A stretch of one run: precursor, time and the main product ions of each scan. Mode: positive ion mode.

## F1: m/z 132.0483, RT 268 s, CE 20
[77.0388, 14]
[79.0540, 52]
[80.0574, 3]
[86.0973, 4]
[89.0384, 10]
[95.0496, 10]
[104.0500, 8]
[105.0337, 49]
[105.0450, 26]
[106.0379, 3]
[106.0654, 100]
[107.0493, 5]
[107.0689, 4]
[116.0502, 12]
[117.0580, 5]

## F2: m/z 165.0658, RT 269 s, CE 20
[86.0601, 100]
[165.0663, 43]

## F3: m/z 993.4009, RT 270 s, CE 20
[516.2947, 3]
[533.3272, 100]
[534.3296, 28]
[535.3262, 9]
[550.3456, 4]
[613.2835, 7]
[614.2883, 4]
[746.3331, 8]
[763.3605, 18]
[764.3632, 9]
[765.3645, 4]

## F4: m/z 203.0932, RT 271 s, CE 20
[86.0596, 100]

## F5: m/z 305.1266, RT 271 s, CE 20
[113.0600, 100]

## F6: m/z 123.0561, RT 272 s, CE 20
[80.0498, 77]
[123.0558, 100]

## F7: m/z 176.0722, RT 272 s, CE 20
[130.0655, 100]

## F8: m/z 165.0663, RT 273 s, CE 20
[86.0610, 72]
[165.0672, 100]

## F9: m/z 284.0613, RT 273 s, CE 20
[103.0394, 100]
[196.0466, 64]
[233.1183, 52]
[242.0522, 48]

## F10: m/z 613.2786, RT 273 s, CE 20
[153.0659, 61]
[462.2676, 100]
[480.2773, 80]
[498.2909, 97]
[533.3317, 54]
[613.2819, 65]

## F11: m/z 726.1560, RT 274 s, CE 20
[89.0594, 100]
[103.0759, 49]
[129.0924, 32]
[133.0865, 48]
[147.1029, 27]
[177.1125, 26]
[496.3409, 36]
[726.1608, 88]

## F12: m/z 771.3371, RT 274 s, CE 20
[89.0596, 100]
[103.0752, 47]
[133.0862, 57]
[147.1020, 43]
[177.1117, 33]
[191.1280, 31]

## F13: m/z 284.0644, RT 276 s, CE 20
[74.0056, 71]
[89.0599, 44]
[103.0386, 73]
[121.0318, 47]
[130.0500, 56]
[191.1047, 37]
[196.0476, 100]
[225.0242, 36]
[233.1160, 43]
[242.0508, 70]

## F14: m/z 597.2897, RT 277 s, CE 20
[153.0668, 17]
[464.2834, 100]
[465.2859, 29]
[482.2904, 20]
[597.2850, 22]

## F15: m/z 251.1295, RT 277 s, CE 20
[85.0285, 76]
[131.0344, 71]
[134.0608, 100]
[135.0643, 64]
[137.0605, 29]
[217.1070, 28]

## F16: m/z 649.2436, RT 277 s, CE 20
[89.0593, 68]
[133.0858, 31]
[325.1189, 63]
[631.2372, 37]
[649.2513, 100]

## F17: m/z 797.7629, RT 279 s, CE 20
[89.0598, 100]
[103.0753, 76]
[133.0856, 80]
[147.1010, 46]
[191.1286, 41]

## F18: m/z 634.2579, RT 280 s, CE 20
[184.0604, 100]
[299.1381, 46]
[361.2737, 33]
[634.2599, 86]

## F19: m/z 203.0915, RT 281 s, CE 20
[121.0638, 100]

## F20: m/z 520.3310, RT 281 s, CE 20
[86.0961, 4]
[104.1070, 80]
[105.1102, 4]
[153.0678, 4]
[184.0738, 100]
[185.0765, 5]
[258.1082, 4]
[464.2821, 3]
[465.2858, 3]
[502.3327, 5]
[504.3410, 3]
[518.3270, 3]

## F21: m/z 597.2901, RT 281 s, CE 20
[153.0658, 10]
[339.2893, 7]
[464.2834, 100]
[465.2872, 28]
[466.2866, 8]
[482.2938, 27]
[500.3032, 7]
[517.3279, 12]
[597.2875, 26]

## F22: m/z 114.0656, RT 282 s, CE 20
[70.0652, 100]

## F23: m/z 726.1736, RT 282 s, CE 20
[89.0599, 100]
[101.0592, 31]
[103.0754, 65]
[133.0870, 90]
[147.1026, 39]
[177.1131, 40]
[191.1275, 33]
[205.1427, 33]
[496.3388, 34]
[708.1451, 54]

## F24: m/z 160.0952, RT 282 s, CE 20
[90.0558, 100]

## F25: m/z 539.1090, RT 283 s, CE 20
[539.1161, 100]

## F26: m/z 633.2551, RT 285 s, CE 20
[89.0596, 10]
[133.0863, 13]
[184.0611, 23]
[299.1395, 14]
[633.2526, 100]

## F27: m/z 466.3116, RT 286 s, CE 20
[76.0400, 5]
[158.0814, 5]
[339.2694, 12]
[412.2852, 6]
[414.3003, 100]
[415.3046, 30]
[430.2957, 5]
[432.3125, 58]
[433.3141, 18]
[450.3217, 29]
[451.3257, 7]

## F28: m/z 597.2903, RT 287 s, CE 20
[299.1388, 8]
[464.2836, 100]
[465.2864, 32]
[466.2866, 9]
[482.2927, 23]
[483.2990, 7]
[499.3212, 8]
[500.3122, 7]
[517.3322, 17]
[518.3369, 5]
[597.2863, 28]

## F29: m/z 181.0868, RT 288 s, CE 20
[78.0331, 43]
[96.0440, 55]
[105.0340, 100]
[105.0455, 22]
[124.0396, 35]
[124.0754, 32]
[135.0551, 65]
[148.0410, 34]
[166.0490, 27]

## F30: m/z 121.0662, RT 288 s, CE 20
[80.0493, 100]

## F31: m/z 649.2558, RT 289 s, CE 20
[89.0598, 28]
[133.0852, 26]
[153.0665, 17]
[191.1288, 16]
[299.1382, 26]
[325.1173, 56]
[631.2471, 28]
[649.2501, 100]

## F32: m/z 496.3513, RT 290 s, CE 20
[86.0965, 5]
[104.1071, 73]
[105.1110, 4]
[184.0737, 100]
[185.0762, 6]
[258.1099, 3]
[313.2720, 2]
[478.3300, 10]
[494.3256, 5]

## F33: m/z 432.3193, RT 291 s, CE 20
[119.0858, 100]
[135.0813, 42]
[153.0661, 55]
[223.1684, 43]
[414.3012, 47]
[415.2121, 38]

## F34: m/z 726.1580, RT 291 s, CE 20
[89.0600, 51]
[103.0759, 26]
[133.0865, 45]
[147.1029, 18]
[177.1131, 17]
[191.1277, 15]
[708.1473, 18]
[726.1602, 100]

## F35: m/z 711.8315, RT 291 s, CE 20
[89.0594, 100]
[103.0754, 44]
[133.0860, 73]
[147.1017, 27]
[710.1631, 43]

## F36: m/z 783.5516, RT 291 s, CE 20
[73.0653, 26]
[89.0599, 100]
[103.0760, 50]
[133.0863, 64]
[147.1023, 51]
[177.1117, 32]
[184.0743, 39]
[191.1285, 38]
[271.1649, 31]
[333.1426, 27]

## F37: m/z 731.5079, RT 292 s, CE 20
[89.0599, 100]
[101.0953, 26]
[103.0763, 55]
[133.0870, 83]
[147.1028, 40]
[153.0663, 45]
[177.1124, 33]
[284.0605, 31]
[432.3099, 26]
[729.1624, 30]

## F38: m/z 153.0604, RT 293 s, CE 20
[67.0422, 3]
[70.0287, 3]
[78.0341, 5]
[80.0492, 14]
[82.0650, 3]
[84.0438, 6]
[92.0494, 48]
[93.0527, 4]
[95.0129, 7]
[96.0448, 6]
[108.0449, 47]
[109.0494, 4]
[110.0604, 21]
[122.0245, 5]
[126.0549, 8]
[135.0552, 4]
[136.0399, 100]
[137.0438, 8]

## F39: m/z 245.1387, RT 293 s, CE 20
[84.0444, 18]
[104.0485, 23]
[130.0298, 26]
[130.0503, 48]
[132.0451, 27]
[134.0609, 100]
[181.0981, 45]
[183.0667, 81]
[197.0826, 16]
[201.0769, 26]
[225.0774, 50]
[226.0799, 21]
[243.0879, 46]

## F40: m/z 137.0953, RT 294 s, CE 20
[92.0492, 100]
[108.0452, 62]

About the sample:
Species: Homo sapiens
Mass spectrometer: Bruker Impact II QqTOF
This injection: clinical group: decompensated NAFLD-related cirrhosis; method: HILIC; SeQuant ZIC-pHILIC Column; Bruker Impact II QqTOF; material: serum; chromatography: HILIC; SeQuant ZIC-pHILIC Column
Data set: Cirrhosis-related metabolomics study
Repository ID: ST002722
